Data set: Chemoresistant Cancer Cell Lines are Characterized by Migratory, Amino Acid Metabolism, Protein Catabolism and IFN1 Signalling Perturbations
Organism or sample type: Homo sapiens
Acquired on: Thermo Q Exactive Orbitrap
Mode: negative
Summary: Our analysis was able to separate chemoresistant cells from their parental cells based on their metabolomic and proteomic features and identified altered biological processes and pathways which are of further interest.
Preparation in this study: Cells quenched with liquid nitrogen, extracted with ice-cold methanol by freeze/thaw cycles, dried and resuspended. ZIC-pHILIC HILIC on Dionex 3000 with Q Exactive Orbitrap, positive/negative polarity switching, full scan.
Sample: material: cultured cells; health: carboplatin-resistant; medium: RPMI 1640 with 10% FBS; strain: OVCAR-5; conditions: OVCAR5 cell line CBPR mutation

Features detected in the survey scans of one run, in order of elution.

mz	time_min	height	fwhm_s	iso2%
176.9356	27.10	5.5e5	9	-
254.9120	27.10	4.9e5	6	-
138.9702	27.10	2.7e5	6	-
278.9194	27.10	2.7e5	6	-
138.9873	27.10	2.6e5	6	-
172.9698	27.11	1.7e6	17	-
194.9460	27.11	1.5e6	7	-
410.8790	27.11	3.0e5	6	-
312.9038	27.11	2.9e5	7	-
152.5343	27.11	2.9e5	20	-
426.0214	27.11	2.6e5	11	-
94.9927	27.13	2.3e6	24	-
306.0760	27.13	1.7e6	19	-
308.0568	27.13	1.3e6	16	-
168.0497	27.13	6.1e5	37	-
154.9595	27.13	4.1e5	13	-
330.9147	27.14	2.8e5	10	-
234.9255	27.14	2.4e5	13	-
167.0576	27.16	7.4e5	29	-
156.9484	27.16	6.7e5	18	-
106.0408	27.16	5.4e5	10	-
220.1462	27.18	6.7e5	30	-
230.1544	27.19	2.8e5	16	-
495.3221	27.21	2.8e5	26	-
490.8734	27.22	5.7e5	24	-
488.8757	27.22	3.2e5	23	-
169.0978	27.22	3.1e5	16	-
120.9720	27.24	6.3e5	26	-
549.3046	27.25	2.2e6	26	-
104.9998	27.25	2.5e5	26	-
210.0799	27.25	2.4e5	24	-
323.1370	27.27	3.4e5	20	-
289.1593	27.27	2.3e5	13	-
298.7956	27.28	4.4e5	15	-
367.9957	27.28	2.9e5	29	-
137.0241	27.31	5.7e5	16	-
296.7973	27.33	2.6e6	23	-
383.7315	27.33	2.0e6	19	-
288.1557	27.33	1.6e6	16	-
385.7300	27.33	1.3e6	19	-
